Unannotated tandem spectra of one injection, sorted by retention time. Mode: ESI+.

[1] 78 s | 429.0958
<masses>118.9718 120.9874 147.0391 161.0184 175.0341 191.0290 229.1013 237.0005 237.0344</masses>
<heights>58 40 120 557 84 113 101 45 1000</heights>

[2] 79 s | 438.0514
<masses>90.9482 159.0101 194.0235 202.9999 220.0026 245.9818 259.9974 290.0449 319.9827 321.9968</masses>
<heights>446 268 344 410 1000 268 283 344 603 307</heights>

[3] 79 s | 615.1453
<masses>114.9704 129.0224 132.9809 150.9914 190.9862 208.9969 231.0174 249.0280 307.0330 423.0821</masses>
<heights>262 306 422 311 355 388 302 1000 646 297</heights>

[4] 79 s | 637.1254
<masses>154.9626 181.0144 223.0614 252.9993 271.0096 293.0305 307.0463 311.0411 369.0467 445.0659</masses>
<heights>248 232 559 466 761 614 190 1000 943 659</heights>

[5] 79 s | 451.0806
<masses>120.9874 154.9688 161.0184 187.0319 197.0160 201.0116 215.0525 237.0346 259.0163 269.0935</masses>
<heights>59 63 233 75 424 57 152 139 1000 174</heights>

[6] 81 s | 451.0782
<masses>120.9872 161.0185 197.0160 215.0526 237.0341 241.0383 259.0164 259.0474 269.0936 277.0591</masses>
<heights>76 218 360 119 131 73 1000 75 136 76</heights>

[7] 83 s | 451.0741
<masses>98.9756 154.9695 161.0184 197.0160 197.0470 237.0345 241.0375 259.0175 259.0491 277.0580</masses>
<heights>121 97 219 398 123 135 102 1000 192 149</heights>

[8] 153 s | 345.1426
<masses>163.0603 327.1313 345.1425</masses>
<heights>483 131 1000</heights>

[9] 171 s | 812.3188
<masses>149.0596 177.0545 191.0701 195.0651 209.0807</masses>
<heights>76 290 161 145 1000</heights>

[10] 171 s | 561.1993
<masses>133.0647 149.0596 159.0439 177.0545 191.0701 195.0650 209.0807</masses>
<heights>35 129 179 351 1000 267 128</heights>

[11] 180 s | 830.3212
<masses>149.0597 177.0545 191.0701 195.0650 209.0806</masses>
<heights>49 139 35 115 1000</heights>

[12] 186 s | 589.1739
<masses>217.0470 219.0621 251.0882 361.0894 411.1963 412.2018 413.1395 413.2043 427.1562 589.1825</masses>
<heights>118 49 73 137 42 62 1000 185 45 870</heights>

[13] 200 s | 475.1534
<masses>199.0364 203.0677 209.1534 213.0519 231.0626 249.0730</masses>
<heights>270 35 69 40 1000 263</heights>

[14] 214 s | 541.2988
<masses>172.0490 173.0572 217.0469 259.0573 289.0689 319.0784 345.0947 361.0890 485.1442 497.2354</masses>
<heights>91 216 1000 312 190 77 86 794 71 76</heights>

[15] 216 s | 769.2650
<masses>93.0706 123.1172 169.1216 170.1251 177.0547 191.0708 209.0812 210.0841 733.3777 769.2659</masses>
<heights>71 196 81 69 173 116 203 116 67 1000</heights>

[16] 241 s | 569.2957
<masses>163.0754 201.0377 203.0528 377.0839 379.1001 391.2454 405.2233 407.2401 423.2365 569.3016</masses>
<heights>79 28 34 28 47 102 69 396 44 1000</heights>

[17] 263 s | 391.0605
<masses>149.0233 309.0062 327.0172 345.0279 350.0336 363.0385 368.0443</masses>
<heights>299 67 673 1000 56 67 39</heights>

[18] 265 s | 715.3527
<masses>107.0858 135.0807 163.0752 164.0784 189.8093 553.2990 671.4189 697.6976 715.3497</masses>
<heights>82 76 265 108 67 159 80 77 1000</heights>

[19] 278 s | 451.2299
<masses>201.0368 203.0531 293.2502 322.7560 344.9348 405.2227 451.2295</masses>
<heights>327 312 53 47 44 225 1000</heights>

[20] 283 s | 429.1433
<masses>159.0439 161.0596 189.0545 190.0624 191.0702 193.0859 217.0472 221.0807 347.0894 365.1019</masses>
<heights>243 304 540 1000 619 224 440 975 215 249</heights>

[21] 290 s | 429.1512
<masses>159.0439 161.0598 175.0389 189.0544 190.0622 191.0701 217.0470 221.0804 365.1016 397.1275</masses>
<heights>308 64 57 302 258 1000 70 250 189 255</heights>

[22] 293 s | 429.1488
<masses>159.0440 161.0593 175.0392 189.0545 190.0623 191.0701 217.0468 221.0804 365.1024 397.1279</masses>
<heights>329 74 74 382 317 1000 157 315 223 230</heights>

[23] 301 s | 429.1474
<masses>159.0439 161.0595 189.0544 190.0623 191.0701 193.0860 217.0471 221.0804 365.1010 397.1266</masses>
<heights>350 72 261 305 1000 81 150 310 254 350</heights>

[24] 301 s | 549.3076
<masses>81.0708 236.8739 247.1301 269.1364 302.7260 303.1591 325.1618 426.4918 526.9485 549.3058</masses>
<heights>58 37 45 148 40 48 124 42 40 1000</heights>

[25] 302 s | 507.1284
<masses>153.0182 281.0445 297.0402 299.0549 367.9494 369.0742 387.0847 415.0793 443.0746 475.1015</masses>
<heights>179 63 72 150 50 56 163 145 245 1000</heights>

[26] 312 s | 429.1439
<masses>159.0441 161.0598 175.0388 189.0543 190.0625 191.0702 217.0473 221.0809 365.1020 397.1288</masses>
<heights>301 107 101 359 436 1000 227 506 262 255</heights>

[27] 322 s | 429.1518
<masses>159.0440 175.0385 189.0545 190.0623 191.0701 193.0860 217.0467 221.0804 365.1023 397.1278</masses>
<heights>293 72 250 261 1000 52 115 286 167 266</heights>

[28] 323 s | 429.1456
<masses>159.0436 175.0387 189.0547 190.0623 191.0701 217.0467 221.0802 249.0727 365.1010 397.1288</masses>
<heights>323 84 299 265 1000 177 265 95 215 181</heights>

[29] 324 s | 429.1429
<masses>159.0441 189.0544 190.0625 191.0701 217.0472 221.0812 249.0735 347.1527 365.1017 397.1286</masses>
<heights>290 294 317 1000 372 184 172 143 219 224</heights>

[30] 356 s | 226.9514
<masses>90.9771 121.0650 135.0440 149.0598 158.9640 177.0545 195.0651 209.0807</masses>
<heights>1000 44 34 105 91 160 99 71</heights>

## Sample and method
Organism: Stachytarpheta cayennensis
Mass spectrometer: Q Exactive
Method: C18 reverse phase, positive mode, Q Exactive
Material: plant
Latitude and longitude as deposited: 21.64 N, 158.06 W
Extract: methanol-water (4:1)
Dataset: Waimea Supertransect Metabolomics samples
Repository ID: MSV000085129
